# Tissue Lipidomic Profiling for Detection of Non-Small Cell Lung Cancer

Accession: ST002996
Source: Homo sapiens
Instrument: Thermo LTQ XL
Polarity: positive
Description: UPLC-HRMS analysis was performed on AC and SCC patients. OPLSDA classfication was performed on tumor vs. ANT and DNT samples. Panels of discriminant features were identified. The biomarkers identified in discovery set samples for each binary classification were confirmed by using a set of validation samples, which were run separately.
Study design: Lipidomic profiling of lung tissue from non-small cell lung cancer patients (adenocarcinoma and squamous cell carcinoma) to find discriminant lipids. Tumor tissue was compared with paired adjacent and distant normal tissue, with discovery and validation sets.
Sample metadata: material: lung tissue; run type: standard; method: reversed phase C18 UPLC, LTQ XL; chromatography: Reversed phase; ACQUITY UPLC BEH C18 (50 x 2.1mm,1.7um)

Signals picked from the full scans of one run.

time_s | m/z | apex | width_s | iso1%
852 | 102.127 | 4.0e5 | 11 | -
853 | 79.020 | 2.0e5 | 23 | -
853 | 103.111 | 1.4e5 | 20 | -
855 | 84.080 | 5.9e5 | 3 | -
855 | 102.090 | 3.4e5 | 7 | -
855 | 64.015 | 1.8e5 | 7 | -
855 | 132.101 | 8.1e4 | 11 | -
855 | 59.059 | 6.7e4 | 13 | -
857 | 138.054 | 2.1e5 | 12 | -
857 | 103.111 | 1.4e5 | 10 | -
857 | 61.064 | 9.7e4 | 6 | -
858 | 102.090 | 3.5e5 | 4 | -
859 | 79.020 | 2.1e5 | 17 | -
860 | 102.127 | 4.2e5 | 11 | -
861 | 102.090 | 3.5e5 | 7 | -
861 | 103.111 | 1.6e5 | 6 | -
863 | 121.121 | 6.5e5 | 6 | -
863 | 84.080 | 6.1e5 | 11 | 4
863 | 61.064 | 9.9e4 | 5 | 2
864 | 132.101 | 8.7e4 | 3 | -
865 | 84.080 | 5.9e5 | 8 | 5
865 | 138.054 | 2.1e5 | 5 | -
867 | 84.080 | 6.1e5 | 6 | -
867 | 102.127 | 3.9e5 | 4 | -
868 | 79.020 | 1.9e5 | 5 | 1
869 | 102.090 | 3.8e5 | 18 | -
869 | 64.015 | 1.7e5 | 6 | -
870 | 59.059 | 6.5e4 | 12 | -
871 | 102.127 | 4.5e5 | 4 | -
871 | 102.091 | 3.7e5 | 7 | -
871 | 103.111 | 1.9e5 | 19 | -
873 | 121.121 | 7.4e5 | 10 | -
873 | 102.127 | 4.4e5 | 8 | -
873 | 64.015 | 1.9e5 | 6 | -
873 | 103.111 | 1.8e5 | 5 | -
875 | 84.080 | 6.5e5 | 10 | -
876 | 79.020 | 2.0e5 | 12 | -
878 | 102.127 | 4.5e5 | 11 | -
878 | 103.111 | 1.7e5 | 5 | -
879 | 84.080 | 6.5e5 | 3 | -
881 | 121.121 | 7.8e5 | 6 | -
881 | 102.127 | 4.1e5 | 4 | -
881 | 102.090 | 4.0e5 | 8 | -
881 | 61.064 | 1.3e5 | 16 | -
882 | 138.054 | 2.2e5 | 6 | -
884 | 103.111 | 2.0e5 | 10 | -
885 | 84.080 | 6.7e5 | 13 | 4
888 | 121.121 | 8.1e5 | 13 | -
888 | 103.111 | 2.1e5 | 6 | -
889 | 138.054 | 2.2e5 | 23 | -
890 | 79.020 | 2.0e5 | 9 | -
891 | 84.080 | 6.6e5 | 13 | -
891 | 102.127 | 4.4e5 | 14 | -
893 | 64.015 | 1.8e5 | 9 | -
894 | 59.059 | 1.0e5 | 5 | -
895 | 64.015 | 2.9e5 | 6 | 1
895 | 79.020 | 2.1e5 | 13 | 2
895 | 328.283 | 6.3e4 | 12 | 11
897 | 121.121 | 9.5e5 | 11 | -
897 | 614.569 | 9.1e5 | 6 | 30
897 | 102.090 | 4.7e5 | 16 | -
897 | 61.064 | 2.0e5 | 8 | 3
897 | 642.599 | 1.7e5 | 8 | 23
897 | 619.523 | 1.6e5 | 6 | 23
898 | 84.080 | 7.2e5 | 6 | -
898 | 103.111 | 2.4e5 | 10 | -
898 | 59.059 | 1.8e5 | 6 | -
898 | 78.090 | 5.9e4 | 14 | -
899 | 121.121 | 9.4e5 | 6 | -
899 | 132.101 | 9.6e4 | 13 | 3
900 | 64.015 | 2.7e5 | 11 | -
901 | 102.090 | 4.7e5 | 7 | 3
901 | 102.127 | 4.3e5 | 6 | -
901 | 61.064 | 1.6e5 | 5 | -
902 | 84.080 | 7.2e5 | 10 | -
903 | 103.111 | 2.4e5 | 8 | -
903 | 61.064 | 1.8e5 | 11 | -
905 | 132.101 | 9.3e4 | 13 | -
906 | 102.127 | 4.4e5 | 6 | -
906 | 102.090 | 4.0e5 | 4 | -
906 | 64.015 | 2.1e5 | 9 | -
907 | 84.080 | 6.7e5 | 4 | 3
908 | 84.080 | 6.9e5 | 6 | 3
908 | 61.064 | 1.4e5 | 5 | -
911 | 102.090 | 4.0e5 | 6 | -
911 | 138.054 | 2.2e5 | 10 | -
913 | 64.015 | 1.9e5 | 7 | -
914 | 102.127 | 4.5e5 | 11 | -
914 | 103.111 | 2.6e5 | 5 | -
915 | 84.080 | 7.2e5 | 8 | -
915 | 79.020 | 2.0e5 | 9 | -
916 | 138.054 | 2.1e5 | 6 | -
917 | 84.080 | 7.0e5 | 4 | -
917 | 102.090 | 4.2e5 | 15 | -
917 | 61.064 | 1.4e5 | 4 | -
919 | 64.015 | 1.8e5 | 5 | -
919 | 132.101 | 8.6e4 | 8 | 2
920 | 84.080 | 7.2e5 | 7 | -
920 | 138.054 | 2.2e5 | 11 | -
923 | 121.121 | 9.8e5 | 22 | -
924 | 79.020 | 2.1e5 | 8 | -
924 | 64.015 | 2.0e5 | 5 | -
924 | 132.101 | 8.9e4 | 18 | -
925 | 103.111 | 2.6e5 | 13 | -
927 | 102.127 | 4.6e5 | 10 | -
928 | 64.015 | 2.1e5 | 6 | -
929 | 121.121 | 1.1e6 | 5 | -
929 | 59.059 | 1.0e5 | 30 | -
930 | 642.600 | 4.1e5 | 6 | 21
930 | 102.127 | 3.9e5 | 4 | -
930 | 64.015 | 2.2e5 | 9 | 1
930 | 138.054 | 2.2e5 | 9 | -
930 | 79.020 | 2.2e5 | 11 | -
931 | 670.630 | 1.2e5 | 7 | 23
931 | 59.059 | 9.9e4 | 7 | -
931 | 647.554 | 7.3e4 | 8 | 34
932 | 121.121 | 1.1e6 | 5 | -
932 | 102.090 | 4.6e5 | 5 | 3
932 | 61.064 | 1.9e5 | 13 | -
932 | 79.074 | 6.1e4 | 29 | -
933 | 84.080 | 7.7e5 | 13 | -
933 | 102.127 | 4.6e5 | 8 | -
933 | 64.015 | 2.4e5 | 8 | 1
935 | 121.121 | 1.1e6 | 9 | -
935 | 102.090 | 4.6e5 | 6 | -
937 | 84.080 | 7.4e5 | 4 | -
937 | 79.020 | 2.0e5 | 6 | -
937 | 61.064 | 1.5e5 | 4 | -
939 | 84.080 | 7.0e5 | 4 | -
940 | 103.111 | 2.9e5 | 16 | -
942 | 84.080 | 7.4e5 | 12 | -
942 | 102.127 | 4.7e5 | 9 | -
944 | 102.090 | 4.3e5 | 8 | -
944 | 61.064 | 1.7e5 | 14 | -
945 | 79.020 | 2.1e5 | 15 | 1
945 | 64.015 | 1.9e5 | 9 | -
946 | 102.127 | 4.3e5 | 4 | -
948 | 103.111 | 2.9e5 | 10 | -
949 | 118.085 | 6.1e4 | 145 | -
950 | 102.127 | 4.8e5 | 7 | -
950 | 102.090 | 4.2e5 | 7 | -
952 | 84.080 | 7.7e5 | 8 | -
952 | 103.111 | 3.1e5 | 4 | -
952 | 79.020 | 2.1e5 | 4 | -
953 | 138.054 | 2.3e5 | 8 | -
955 | 121.121 | 1.1e6 | 14 | -
956 | 102.127 | 4.8e5 | 17 | -
956 | 102.090 | 4.4e5 | 16 | -
956 | 61.064 | 1.7e5 | 11 | -
957 | 103.111 | 3.1e5 | 7 | -
958 | 138.054 | 2.4e5 | 10 | -
959 | 103.111 | 3.0e5 | 4 | -
962 | 121.122 | 1.1e6 | 4 | -
962 | 64.015 | 2.1e5 | 9 | -
962 | 59.048 | 5.8e4 | 12 | -
963 | 84.080 | 7.6e5 | 8 | -
963 | 103.111 | 3.2e5 | 7 | -
963 | 61.064 | 1.6e5 | 6 | -
964 | 121.121 | 1.2e6 | 12 | -
965 | 138.054 | 2.2e5 | 7 | -
968 | 84.080 | 7.5e5 | 4 | -
968 | 102.090 | 4.5e5 | 11 | -
968 | 138.054 | 2.3e5 | 4 | -
968 | 79.020 | 2.1e5 | 10 | -
969 | 84.080 | 7.4e5 | 7 | -
969 | 64.015 | 1.9e5 | 4 | -
970 | 84.080 | 7.7e5 | 4 | -
970 | 103.111 | 3.5e5 | 8 | -
971 | 84.080 | 7.5e5 | 3 | -
971 | 102.127 | 4.5e5 | 7 | -
971 | 64.015 | 2.0e5 | 5 | -
971 | 61.064 | 1.5e5 | 5 | -
973 | 102.090 | 4.4e5 | 6 | -
973 | 64.015 | 2.1e5 | 8 | -
975 | 84.080 | 7.7e5 | 13 | -
975 | 103.111 | 3.3e5 | 7 | -
975 | 61.064 | 1.7e5 | 15 | -
976 | 138.054 | 2.3e5 | 4 | -
977 | 79.020 | 2.2e5 | 19 | -
978 | 64.015 | 1.9e5 | 4 | -
982 | 102.127 | 5.1e5 | 20 | -
983 | 79.074 | 5.8e4 | 18 | -
984 | 121.121 | 1.3e6 | 6 | 0
984 | 103.111 | 3.5e5 | 5 | -
986 | 102.090 | 4.6e5 | 7 | 2
986 | 102.127 | 4.5e5 | 4 | -
986 | 64.015 | 2.2e5 | 11 | -
986 | 61.064 | 1.7e5 | 11 | -
987 | 84.080 | 7.5e5 | 4 | -
988 | 103.111 | 3.5e5 | 6 | -
989 | 121.121 | 1.2e6 | 4 | -
989 | 79.074 | 6.1e4 | 5 | -
990 | 103.111 | 3.5e5 | 5 | -
990 | 138.054 | 2.2e5 | 7 | -
991 | 84.080 | 7.5e5 | 6 | -
994 | 138.054 | 2.3e5 | 12 | -
995 | 64.015 | 1.9e5 | 7 | -
995 | 59.048 | 6.4e4 | 15 | -
996 | 103.111 | 3.6e5 | 6 | -
997 | 79.020 | 2.1e5 | 5 | -
998 | 84.080 | 7.9e5 | 6 | -
999 | 102.090 | 4.7e5 | 8 | -
1000 | 84.080 | 7.8e5 | 5 | -
1001 | 102.127 | 4.9e5 | 11 | -
1001 | 79.074 | 6.2e4 | 10 | -
1002 | 138.054 | 2.5e5 | 15 | -
1003 | 121.121 | 1.5e6 | 7 | -
1003 | 102.091 | 4.2e5 | 4 | -
1003 | 59.048 | 6.6e4 | 8 | -
1004 | 84.080 | 7.6e5 | 3 | 4
1004 | 103.111 | 3.7e5 | 11 | -
1005 | 84.080 | 7.5e5 | 4 | 5
1005 | 61.064 | 2.1e5 | 5 | -
1006 | 84.080 | 8.0e5 | 3 | 4
1006 | 102.090 | 4.8e5 | 5 | -
1007 | 102.127 | 5.2e5 | 8 | -
1007 | 132.101 | 8.3e4 | 5 | 3
1008 | 79.020 | 2.1e5 | 7 | -
1009 | 121.121 | 1.3e6 | 5 | 5
1009 | 84.080 | 7.7e5 | 4 | -
1010 | 84.080 | 8.7e5 | 5 | -
1010 | 102.090 | 4.9e5 | 5 | -
1010 | 103.111 | 4.0e5 | 7 | -
1010 | 61.064 | 2.2e5 | 14 | -
1010 | 64.015 | 2.0e5 | 6 | -
1011 | 79.020 | 2.3e5 | 5 | -
1011 | 132.101 | 8.2e4 | 4 | -
1012 | 84.080 | 7.7e5 | 5 | -
1012 | 102.127 | 5.0e5 | 4 | -
1014 | 102.127 | 4.9e5 | 9 | -
1014 | 132.101 | 7.8e4 | 7 | -
1015 | 121.121 | 1.5e6 | 10 | -
1016 | 84.080 | 8.3e5 | 6 | -
1018 | 102.090 | 4.6e5 | 9 | -
1018 | 103.111 | 3.8e5 | 4 | -
1020 | 102.127 | 5.0e5 | 7 | -
1020 | 103.111 | 4.2e5 | 8 | -
1022 | 102.127 | 4.6e5 | 4 | -
1022 | 61.064 | 1.9e5 | 9 | -
1022 | 79.074 | 6.7e4 | 8 | -
1023 | 84.080 | 8.3e5 | 16 | -
1024 | 102.127 | 5.0e5 | 4 | -
1024 | 59.048 | 7.4e4 | 7 | -
1025 | 64.015 | 1.9e5 | 8 | -
1028 | 102.127 | 5.0e5 | 6 | -
1029 | 103.111 | 4.3e5 | 9 | -
1029 | 138.054 | 2.4e5 | 22 | -
1030 | 102.127 | 5.1e5 | 7 | -
1030 | 102.090 | 4.8e5 | 17 | -
1031 | 138.054 | 2.3e5 | 7 | -
1031 | 79.020 | 2.2e5 | 4 | 2
1031 | 61.064 | 2.0e5 | 4 | -
1034 | 121.121 | 1.6e6 | 4 | -
1034 | 64.015 | 2.0e5 | 14 | -
1035 | 79.020 | 2.3e5 | 6 | -
1037 | 84.080 | 8.0e5 | 7 | -
1039 | 61.064 | 2.1e5 | 10 | -
1040 | 102.127 | 4.8e5 | 5 | -
1040 | 103.111 | 4.6e5 | 7 | -
1041 | 138.054 | 2.3e5 | 14 | -
1041 | 132.101 | 7.9e4 | 16 | -
1042 | 102.127 | 5.4e5 | 14 | -
1043 | 84.080 | 8.4e5 | 10 | -
1043 | 61.064 | 2.3e5 | 7 | -
1043 | 59.048 | 7.6e4 | 16 | -
1044 | 102.090 | 4.8e5 | 16 | -
1044 | 79.020 | 2.2e5 | 6 | -
1044 | 78.090 | 6.3e4 | 23 | -
1046 | 121.121 | 1.7e6 | 14 | -
1046 | 103.111 | 4.6e5 | 9 | -
1047 | 84.080 | 8.1e5 | 8 | -
1047 | 79.020 | 2.3e5 | 5 | -
1047 | 61.064 | 2.0e5 | 6 | -
1047 | 79.074 | 7.5e4 | 17 | -
1048 | 59.048 | 7.7e4 | 6 | -
1049 | 121.121 | 1.7e6 | 4 | -
1049 | 102.127 | 4.9e5 | 5 | -
1049 | 61.064 | 1.9e5 | 4 | -
1049 | 64.015 | 1.7e5 | 8 | -
1049 | 132.101 | 7.5e4 | 7 | -
1051 | 84.080 | 8.0e5 | 4 | -
1051 | 102.127 | 4.7e5 | 4 | -
1052 | 121.121 | 1.7e6 | 7 | -
1052 | 103.111 | 4.6e5 | 4 | -
1053 | 84.080 | 8.4e5 | 8 | -
1053 | 102.090 | 4.8e5 | 9 | -
1053 | 138.054 | 2.4e5 | 7 | -
1053 | 61.064 | 2.1e5 | 6 | -
1056 | 103.111 | 4.6e5 | 5 | -
1056 | 102.091 | 4.5e5 | 4 | -
1056 | 79.020 | 2.3e5 | 16 | -
1056 | 59.048 | 8.4e4 | 6 | -
1058 | 102.127 | 5.1e5 | 13 | -
1058 | 64.015 | 1.7e5 | 8 | -
1059 | 121.121 | 1.8e6 | 10 | 5
1059 | 103.111 | 4.9e5 | 5 | -
1059 | 102.090 | 4.8e5 | 10 | -
1059 | 79.074 | 7.6e4 | 10 | -
1063 | 103.111 | 5.0e5 | 6 | -
1064 | 84.080 | 8.2e5 | 8 | -
1065 | 121.121 | 1.8e6 | 4 | 5
1066 | 138.054 | 2.5e5 | 12 | -
1067 | 121.121 | 1.9e6 | 9 | -
1067 | 84.080 | 7.8e5 | 8 | -
1067 | 102.127 | 4.9e5 | 7 | -
1067 | 103.111 | 4.8e5 | 5 | -
1067 | 59.048 | 8.5e4 | 8 | -
1069 | 79.020 | 2.1e5 | 6 | -
1070 | 102.090 | 4.5e5 | 4 | -
1071 | 84.080 | 8.5e5 | 9 | 4
1071 | 102.127 | 5.1e5 | 4 | -
1071 | 61.064 | 2.3e5 | 4 | -
1071 | 79.020 | 2.3e5 | 4 | -
1073 | 61.064 | 2.0e5 | 10 | -
1074 | 121.121 | 1.9e6 | 5 | 6
1074 | 103.111 | 5.2e5 | 11 | -
1074 | 64.015 | 1.7e5 | 7 | -
1076 | 64.015 | 1.5e5 | 7 | -
1076 | 121.121 | 1.9e6 | 4 | 6
1076 | 61.064 | 2.0e5 | 5 | -
